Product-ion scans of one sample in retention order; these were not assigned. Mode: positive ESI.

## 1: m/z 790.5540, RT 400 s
117.0906 | 14%; 127.0447 | 9%; 133.0844 | 32%;
177.1064 | 10%; 271.2613 | 11%; 309.1884 | 12%;
315.2908 | 15%; 689.5359 | 13%; 693.4731 | 71%;
694.4706 | 12%; 695.4827 | 14%; 773.5615 | 100%;
774.5640 | 27%; 775.5580 | 22%

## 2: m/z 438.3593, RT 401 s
133.0851 | 26%; 177.1102 | 25%; 181.1919 | 7%;
221.1328 | 11%; 239.1468 | 80%; 240.1472 | 15%;
241.1474 | 6%; 271.2614 | 10%; 315.2862 | 9%;
355.2783 | 5%; 383.2311 | 6%; 421.3506 | 100%;
422.3535 | 24%; 423.3530 | 12%

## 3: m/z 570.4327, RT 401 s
113.1299 | 7%; 133.0837 | 18%; 177.1101 | 15%;
221.1376 | 7%; 265.1604 | 11%; 271.2612 | 7%;
297.2405 | 8%; 315.2866 | 7%; 353.2194 | 6%;
371.2261 | 32%; 465.3594 | 6%; 553.4294 | 100%;
554.4316 | 35%; 555.4341 | 12%

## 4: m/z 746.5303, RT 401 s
133.0835 | 24%; 175.0924 | 6%; 177.1093 | 20%;
221.1380 | 14%; 265.1633 | 11%; 309.1891 | 12%;
315.2871 | 8%; 547.3401 | 19%; 548.3350 | 11%;
649.4436 | 10%; 729.5358 | 100%; 730.5424 | 25%;
731.5296 | 11%; 732.5428 | 7%

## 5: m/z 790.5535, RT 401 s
117.0886 | 13%; 133.0839 | 15%; 177.1091 | 32%;
221.1351 | 16%; 265.1596 | 9%; 397.2405 | 32%;
462.5630 | 10%; 591.3568 | 12%; 592.3546 | 9%;
693.4677 | 21%; 694.4880 | 14%; 773.5587 | 100%;
774.5628 | 30%; 775.5701 | 12%

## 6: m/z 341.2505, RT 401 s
105.0321 | 32%; 106.0348 | 4%; 136.1201 | 6%;
139.0702 | 4%; 163.0738 | 100%; 163.1180 | 4%;
164.0769 | 7%; 175.1521 | 5%; 224.1412 | 5%;
242.9197 | 4%; 297.1360 | 4%; 301.1365 | 7%;
305.2686 | 5%; 308.2493 | 5%

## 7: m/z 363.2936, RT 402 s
105.0311 | 50%; 106.0352 | 21%; 111.1183 | 19%;
133.0845 | 66%; 136.9937 | 19%; 163.0740 | 92%;
164.0758 | 79%; 165.0815 | 48%; 177.1125 | 24%;
195.1186 | 100%; 196.1219 | 19%; 243.0957 | 20%;
321.1465 | 19%; 325.2139 | 22%

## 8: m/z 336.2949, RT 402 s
113.1309 | 7%; 120.0795 | 8%; 133.0870 | 34%;
151.0957 | 100%; 152.0981 | 11%; 169.1943 | 9%;
191.1824 | 8%; 210.1364 | 9%; 213.2178 | 14%;
236.0007 | 7%; 243.2328 | 8%; 257.2473 | 11%;
290.1554 | 8%; 319.2830 | 53%

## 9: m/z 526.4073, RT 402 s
127.1460 | 9%; 133.0861 | 16%; 177.1091 | 13%;
178.1124 | 5%; 183.2083 | 8%; 221.1388 | 13%;
265.1607 | 7%; 315.2880 | 15%; 327.1990 | 63%;
328.1997 | 9%; 465.3767 | 5%; 509.4016 | 100%;
510.4050 | 32%; 511.4127 | 16%

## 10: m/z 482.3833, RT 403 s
133.0848 | 18%; 134.0888 | 4%; 177.1109 | 20%;
183.2058 | 3%; 239.1509 | 3%; 265.1622 | 4%;
271.2649 | 6%; 283.1744 | 54%; 284.1727 | 9%;
315.2924 | 5%; 377.3200 | 5%; 465.3769 | 100%;
466.3796 | 30%; 467.3835 | 6%

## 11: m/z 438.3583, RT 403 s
127.1483 | 10%; 133.0851 | 23%; 134.0892 | 6%;
177.1105 | 16%; 183.2061 | 11%; 227.2318 | 4%;
239.1469 | 92%; 240.1474 | 12%; 271.2613 | 4%;
316.3006 | 5%; 421.3503 | 100%; 422.3541 | 40%;
423.3558 | 7%; 424.3716 | 4%

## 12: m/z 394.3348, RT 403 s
89.0580 | 4%; 120.0469 | 4%; 127.1446 | 4%;
133.0845 | 9%; 151.0907 | 4%; 164.1021 | 5%;
177.1105 | 9%; 183.2092 | 6%; 195.1206 | 100%;
196.1247 | 14%; 199.1169 | 4%; 368.1949 | 4%;
377.3242 | 86%; 378.3288 | 17%

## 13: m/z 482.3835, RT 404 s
133.0844 | 24%; 177.1103 | 10%; 183.2097 | 5%;
221.1369 | 10%; 227.2348 | 7%; 239.1486 | 5%;
265.1630 | 4%; 271.2638 | 5%; 283.1747 | 58%;
284.1770 | 9%; 315.2861 | 6%; 465.3754 | 100%;
466.3795 | 20%; 467.3814 | 8%

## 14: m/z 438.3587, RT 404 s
133.0835 | 22%; 151.0952 | 5%; 152.0952 | 4%;
177.1093 | 16%; 183.2100 | 4%; 184.2099 | 3%;
195.1219 | 6%; 199.1270 | 3%; 221.1374 | 8%;
239.1470 | 72%; 240.1497 | 6%; 421.3505 | 100%;
422.3550 | 28%; 423.3586 | 4%

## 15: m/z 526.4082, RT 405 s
133.0855 | 16%; 177.1102 | 32%; 183.2082 | 5%;
184.2106 | 5%; 221.1349 | 15%; 271.2642 | 4%;
283.1706 | 10%; 309.1943 | 4%; 315.2865 | 7%;
327.1993 | 70%; 328.2049 | 14%; 509.4046 | 100%;
510.4064 | 44%; 511.4077 | 8%

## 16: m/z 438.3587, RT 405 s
113.1317 | 4%; 133.0840 | 31%; 151.0971 | 7%;
177.1095 | 14%; 183.2102 | 4%; 195.1185 | 10%;
221.1327 | 6%; 227.2388 | 5%; 239.1479 | 100%;
240.1490 | 15%; 315.2843 | 6%; 421.3508 | 88%;
422.3542 | 29%; 423.3585 | 9%

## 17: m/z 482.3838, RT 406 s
133.0843 | 14%; 177.1109 | 18%; 183.2081 | 7%;
195.1203 | 3%; 221.1362 | 6%; 239.1477 | 4%;
271.2598 | 5%; 283.1739 | 80%; 284.1778 | 9%;
285.1795 | 4%; 315.2862 | 4%; 465.3769 | 100%;
466.3797 | 24%; 467.3838 | 6%

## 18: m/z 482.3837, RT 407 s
133.0842 | 12%; 177.1098 | 10%; 271.2613 | 5%;
283.1736 | 63%; 284.1775 | 8%; 315.2879 | 3%;
465.3767 | 100%; 466.3797 | 21%; 467.3830 | 5%

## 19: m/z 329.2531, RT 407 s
91.0535 | 13%; 105.0347 | 13%; 109.1004 | 16%;
121.0998 | 39%; 123.1144 | 20%; 135.1153 | 52%;
137.1278 | 15%; 149.0583 | 60%; 219.2097 | 100%;
220.2110 | 15%; 237.2182 | 79%; 238.2236 | 28%;
311.2543 | 63%; 312.2608 | 20%

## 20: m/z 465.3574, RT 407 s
133.0837 | 46%; 134.0865 | 7%; 177.1113 | 32%;
183.2088 | 7%; 195.1169 | 8%; 239.1466 | 10%;
265.1629 | 6%; 271.2626 | 15%; 283.1740 | 100%;
287.0817 | 6%; 315.2846 | 9%; 348.2537 | 6%;
422.3527 | 8%; 463.3209 | 7%

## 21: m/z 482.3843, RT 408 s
133.0842 | 17%; 177.1106 | 12%; 183.2094 | 4%;
221.1357 | 6%; 239.1459 | 3%; 265.1615 | 3%;
271.2616 | 3%; 283.1735 | 64%; 284.1768 | 9%;
315.2884 | 5%; 465.3773 | 100%; 466.3807 | 20%;
467.3825 | 5%

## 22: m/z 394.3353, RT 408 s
113.1304 | 3%; 133.0841 | 17%; 151.0948 | 4%;
177.1105 | 8%; 183.2104 | 5%; 195.1210 | 100%;
196.1223 | 9%; 197.1281 | 5%; 271.2610 | 3%;
377.3241 | 73%; 378.3262 | 17%; 392.3084 | 4%

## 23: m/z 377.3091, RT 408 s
89.0579 | 7%; 107.0674 | 8%; 113.1334 | 12%;
127.1472 | 8%; 133.0837 | 43%; 134.0900 | 11%;
141.1596 | 5%; 151.0948 | 26%; 165.9793 | 5%;
177.1076 | 11%; 183.2066 | 12%; 195.1209 | 100%;
196.1236 | 11%; 203.1799 | 6%

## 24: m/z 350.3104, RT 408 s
107.0691 | 3%; 127.1479 | 3%; 133.0836 | 13%;
151.0948 | 100%; 152.0977 | 9%; 333.2972 | 20%;
334.3003 | 7%

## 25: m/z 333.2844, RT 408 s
105.0332 | 22%; 106.0348 | 17%; 113.0589 | 9%;
113.1308 | 17%; 125.1337 | 9%; 133.0857 | 14%;
149.0578 | 91%; 150.0625 | 13%; 151.0952 | 100%;
152.0950 | 10%; 169.1938 | 11%; 183.2104 | 9%;
225.2185 | 9%; 231.1512 | 9%

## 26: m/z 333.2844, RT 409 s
105.0314 | 36%; 107.0671 | 10%; 107.0897 | 6%;
127.1142 | 8%; 127.1456 | 6%; 133.0841 | 10%;
134.0842 | 6%; 136.0969 | 6%; 149.0582 | 100%;
150.0597 | 16%; 151.0955 | 75%; 183.2085 | 6%;
233.1202 | 7%; 308.8953 | 6%

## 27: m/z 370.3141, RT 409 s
106.0852 | 100%; 107.0873 | 22%; 128.9883 | 14%;
185.9001 | 19%; 195.1114 | 14%; 208.1352 | 16%;
228.1295 | 16%; 233.2356 | 15%; 303.1775 | 15%;
309.2751 | 37%; 319.3355 | 16%; 352.3255 | 16%;
354.3702 | 25%; 368.1337 | 18%

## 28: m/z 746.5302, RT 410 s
125.0910 | 15%; 133.0812 | 21%; 163.1078 | 14%;
221.1379 | 27%; 309.1878 | 44%; 310.1918 | 15%;
503.3045 | 16%; 547.3251 | 22%; 563.3690 | 17%;
597.4641 | 16%; 710.4482 | 15%; 729.5347 | 100%;
730.5404 | 96%; 731.5494 | 15%

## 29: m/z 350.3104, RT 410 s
107.0679 | 5%; 113.1330 | 8%; 121.9649 | 3%;
133.0847 | 10%; 151.0949 | 100%; 152.0987 | 4%;
153.0957 | 4%; 183.2066 | 12%; 184.2146 | 5%;
311.2585 | 3%; 333.2990 | 30%

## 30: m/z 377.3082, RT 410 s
97.0615 | 9%; 107.0651 | 8%; 127.1477 | 8%;
133.0833 | 29%; 149.0615 | 9%; 151.0759 | 8%;
151.0947 | 19%; 183.2112 | 10%; 195.1204 | 100%;
251.1741 | 8%; 303.1049 | 7%; 337.1027 | 9%;
359.2391 | 8%; 375.6831 | 8%

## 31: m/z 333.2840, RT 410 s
105.0015 | 6%; 105.0328 | 23%; 106.0349 | 7%;
107.0692 | 6%; 111.0806 | 7%; 127.1456 | 12%;
133.0854 | 11%; 134.0897 | 6%; 149.0590 | 100%;
150.0626 | 31%; 151.0967 | 29%; 192.1127 | 7%;
302.1572 | 7%; 331.2053 | 10%

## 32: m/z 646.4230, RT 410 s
105.0331 | 12%; 126.0895 | 14%; 138.0894 | 34%;
163.0713 | 12%; 337.1082 | 12%; 365.1349 | 7%;
466.3858 | 100%; 467.3882 | 40%; 468.3877 | 17%;
469.3974 | 7%; 484.3993 | 22%; 485.4020 | 9%;
628.4394 | 40%; 629.4521 | 14%

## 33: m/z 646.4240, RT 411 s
95.0487 | 6%; 126.0882 | 6%; 138.0904 | 13%;
156.1013 | 6%; 163.0747 | 8%; 365.1332 | 15%;
449.3822 | 6%; 466.3864 | 100%; 467.3906 | 31%;
468.3944 | 6%; 484.3942 | 20%; 485.4005 | 8%;
628.4404 | 26%; 629.4502 | 12%

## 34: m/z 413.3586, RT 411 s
95.0831 | 34%; 105.0669 | 55%; 119.0882 | 26%;
129.0661 | 27%; 151.1452 | 26%; 159.1142 | 65%;
213.1553 | 45%; 217.1981 | 26%; 241.1913 | 43%;
273.2154 | 26%; 275.2662 | 29%; 395.3701 | 100%;
396.3671 | 41%; 411.3531 | 28%

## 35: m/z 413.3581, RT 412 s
105.0683 | 12%; 131.0843 | 13%; 145.0983 | 20%;
159.1125 | 16%; 175.1508 | 14%; 187.1513 | 16%;
191.1825 | 13%; 213.1620 | 17%; 215.1734 | 15%;
235.2363 | 14%; 255.2087 | 14%; 395.3645 | 100%;
396.3679 | 41%; 411.2350 | 35%

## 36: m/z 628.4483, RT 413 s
133.0976 | 18%; 148.1175 | 12%; 185.1258 | 18%;
257.2235 | 12%; 325.1997 | 19%; 395.3629 | 31%;
396.3767 | 15%; 397.3686 | 12%; 411.3585 | 18%;
413.3756 | 100%; 414.3758 | 26%; 429.3755 | 17%;
431.3872 | 26%; 593.3651 | 17%

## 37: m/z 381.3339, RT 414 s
91.0546 | 34%; 95.0826 | 38%; 117.0679 | 46%;
120.0645 | 54%; 133.0978 | 54%; 135.1132 | 54%;
145.0974 | 100%; 147.1147 | 54%; 159.1166 | 61%;
160.1185 | 41%; 175.1445 | 58%; 177.1620 | 36%;
255.1109 | 34%; 275.2679 | 42%

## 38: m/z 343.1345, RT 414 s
91.0523 | 4%; 105.0322 | 43%; 106.0360 | 4%;
109.0596 | 5%; 126.0430 | 5%; 163.0738 | 100%;
164.0785 | 10%; 192.0275 | 4%; 196.0209 | 4%;
225.1816 | 5%; 289.2557 | 5%; 301.1381 | 9%;
324.3586 | 5%; 341.1592 | 4%

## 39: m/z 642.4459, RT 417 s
177.1114 | 15%; 227.2355 | 8%; 255.2309 | 100%;
256.2369 | 11%; 325.1933 | 10%; 326.2050 | 9%;
337.1005 | 11%; 338.1046 | 9%; 365.1314 | 19%;
366.1377 | 11%; 427.3525 | 7%; 435.3166 | 7%;
464.3845 | 8%; 625.4502 | 25%

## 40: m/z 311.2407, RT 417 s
95.0874 | 64%; 110.9738 | 62%; 149.1343 | 52%;
152.9790 | 60%; 179.1770 | 48%; 199.0860 | 55%;
210.1220 | 50%; 218.0369 | 48%; 239.1510 | 64%;
277.2204 | 48%; 277.2535 | 50%; 279.0872 | 55%;
309.1313 | 86%; 309.1982 | 100%

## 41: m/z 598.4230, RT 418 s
108.0817 | 5%; 117.0898 | 7%; 133.0833 | 11%;
177.1068 | 6%; 211.0569 | 5%; 211.0916 | 6%;
221.1334 | 10%; 255.2293 | 100%; 256.2312 | 18%;
257.2339 | 7%; 311.2525 | 8%; 371.2212 | 5%;
581.4240 | 25%; 582.4290 | 12%

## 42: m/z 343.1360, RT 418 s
105.0322 | 49%; 105.0657 | 6%; 117.0662 | 6%;
135.0461 | 5%; 146.0536 | 6%; 161.1321 | 6%;
163.0742 | 100%; 164.0761 | 14%; 191.1688 | 6%;
207.1728 | 6%; 237.1385 | 6%; 296.0885 | 6%;
301.1371 | 7%; 341.2635 | 9%

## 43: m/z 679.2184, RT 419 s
105.0342 | 4%; 136.1203 | 4%; 137.0939 | 4%;
155.0938 | 4%; 164.1150 | 4%; 337.1033 | 54%;
338.1058 | 21%; 343.1542 | 5%; 365.1337 | 100%;
366.1374 | 19%; 367.1412 | 9%; 507.3632 | 4%;
646.4597 | 4%; 677.4741 | 4%

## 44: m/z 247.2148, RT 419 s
89.0637 | 4%; 93.0705 | 5%; 97.0635 | 4%;
103.0742 | 20%; 118.0934 | 5%; 123.1182 | 5%;
125.1316 | 5%; 145.1243 | 5%; 154.9007 | 4%;
159.1434 | 5%; 229.2140 | 100%; 230.2170 | 20%;
231.2220 | 9%; 245.0908 | 5%

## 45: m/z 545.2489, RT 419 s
142.9362 | 63%; 147.1175 | 43%; 168.0814 | 31%;
177.1127 | 29%; 209.1118 | 52%; 211.2043 | 54%;
232.1259 | 30%; 251.0497 | 51%; 441.3091 | 38%;
491.3801 | 36%; 525.3777 | 31%; 528.3504 | 30%;
529.3951 | 35%; 542.5037 | 100%

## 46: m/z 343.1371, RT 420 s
105.0327 | 42%; 106.0337 | 14%; 113.9636 | 6%;
133.1053 | 6%; 159.0305 | 6%; 163.0737 | 100%;
164.0763 | 8%; 165.0791 | 9%; 174.0777 | 6%;
232.1380 | 8%; 248.2413 | 6%; 261.1028 | 7%;
307.2611 | 9%; 341.2509 | 9%

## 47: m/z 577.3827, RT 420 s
157.1033 | 9%; 267.1625 | 11%; 268.1629 | 9%;
285.1693 | 9%; 303.1812 | 23%; 337.1020 | 8%;
365.1378 | 11%; 397.3443 | 100%; 398.3477 | 31%;
415.3547 | 8%; 495.3701 | 16%; 496.3675 | 11%;
575.3498 | 14%; 575.4130 | 71%

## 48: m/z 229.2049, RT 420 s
103.0739 | 100%; 105.0324 | 22%; 107.0836 | 21%;
109.0994 | 47%; 111.1169 | 27%; 117.0897 | 44%;
121.1004 | 21%; 131.1063 | 27%; 149.1312 | 21%;
153.1242 | 32%; 159.1351 | 23%; 173.1541 | 26%;
191.1745 | 31%; 209.1899 | 39%

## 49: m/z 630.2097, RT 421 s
105.0317 | 71%; 149.0207 | 28%; 163.0751 | 52%;
223.1215 | 34%; 261.1092 | 100%; 262.1155 | 30%;
351.1906 | 23%; 409.1261 | 37%; 423.3177 | 24%;
450.3881 | 41%; 451.3962 | 28%; 597.3768 | 24%;
613.4364 | 26%; 627.3048 | 37%

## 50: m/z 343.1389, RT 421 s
81.8695 | 5%; 105.0323 | 40%; 106.0356 | 9%;
111.1163 | 5%; 122.1055 | 5%; 141.1246 | 7%;
147.1151 | 5%; 163.0736 | 100%; 164.0764 | 13%;
191.1742 | 5%; 233.2225 | 7%; 234.2175 | 6%;
244.0335 | 5%; 325.2685 | 6%

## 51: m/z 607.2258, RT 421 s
105.0325 | 16%; 106.0354 | 5%; 107.0856 | 3%;
163.0742 | 100%; 164.0762 | 8%; 221.1155 | 16%;
223.1213 | 4%; 326.1897 | 6%; 366.1410 | 4%;
411.3528 | 4%; 427.3584 | 3%; 445.3650 | 9%;
446.3636 | 6%

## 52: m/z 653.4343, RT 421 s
163.0732 | 17%; 164.0791 | 6%; 198.2312 | 5%;
213.1675 | 5%; 325.1998 | 7%; 337.1025 | 100%;
338.1054 | 23%; 355.2770 | 7%; 365.1353 | 17%;
366.1351 | 5%; 449.3054 | 6%; 623.4231 | 5%;
644.9615 | 8%; 651.4173 | 5%

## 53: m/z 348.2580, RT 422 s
98.1141 | 9%; 99.0419 | 7%; 107.0736 | 8%;
108.0692 | 7%; 121.1034 | 10%; 133.0816 | 16%;
134.0922 | 9%; 151.0947 | 100%; 159.1615 | 15%;
206.9866 | 9%; 213.2168 | 8%; 227.1425 | 9%;
313.2679 | 8%; 333.2979 | 28%

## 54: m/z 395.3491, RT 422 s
133.0841 | 30%; 134.0860 | 8%; 145.0993 | 13%;
146.1026 | 10%; 147.1146 | 9%; 159.1157 | 18%;
173.1291 | 8%; 177.1105 | 15%; 195.1205 | 90%;
196.1234 | 10%; 241.1954 | 8%; 275.2711 | 8%;
377.3239 | 100%; 378.3275 | 26%

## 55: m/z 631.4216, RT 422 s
261.1060 | 20%; 262.1098 | 6%; 337.1058 | 4%;
338.1003 | 3%; 355.2806 | 4%; 409.1234 | 17%;
410.1318 | 6%; 468.4044 | 6%; 507.1988 | 8%;
508.2022 | 6%; 629.2331 | 100%; 629.3925 | 3%

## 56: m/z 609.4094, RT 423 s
105.0296 | 21%; 163.0747 | 79%; 221.1165 | 34%;
365.1341 | 16%; 370.1316 | 18%; 395.3633 | 100%;
396.3637 | 44%; 411.3646 | 22%; 412.3622 | 16%;
429.3681 | 21%; 531.3860 | 25%; 600.9218 | 37%;
601.4173 | 17%; 607.3871 | 16%

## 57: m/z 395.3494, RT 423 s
105.0674 | 23%; 109.0990 | 24%; 117.0680 | 22%;
131.0835 | 31%; 133.0993 | 45%; 143.0846 | 19%;
145.0997 | 69%; 147.1159 | 32%; 159.1154 | 54%;
173.1315 | 19%; 195.1208 | 100%; 275.2728 | 27%;
377.3248 | 78%; 378.3237 | 24%

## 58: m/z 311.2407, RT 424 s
103.0689 | 55%; 135.1129 | 58%; 163.0697 | 63%;
168.1327 | 58%; 173.0926 | 60%; 213.2256 | 55%;
217.1980 | 55%; 223.1986 | 60%; 224.1412 | 58%;
270.2764 | 70%; 275.2047 | 58%; 277.1727 | 58%;
293.7357 | 75%; 309.1258 | 100%

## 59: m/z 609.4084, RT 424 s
145.0984 | 12%; 163.0722 | 38%; 164.0772 | 14%;
221.1156 | 11%; 311.2603 | 12%; 369.1312 | 12%;
395.3643 | 100%; 396.3650 | 23%; 411.3580 | 35%;
429.3765 | 12%; 447.3808 | 10%; 526.4322 | 13%;
531.3826 | 39%; 532.3824 | 19%

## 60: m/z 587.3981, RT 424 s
102.0702 | 29%; 107.0835 | 27%; 133.0832 | 34%;
177.1078 | 58%; 230.1096 | 29%; 254.1365 | 29%;
256.2594 | 38%; 311.2553 | 100%; 377.2093 | 42%;
510.4111 | 34%; 578.9082 | 73%; 579.4061 | 91%;
580.4133 | 38%; 581.3788 | 55%

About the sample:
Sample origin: Homo sapiens
Instrument: maXis
Material: skin swab
Data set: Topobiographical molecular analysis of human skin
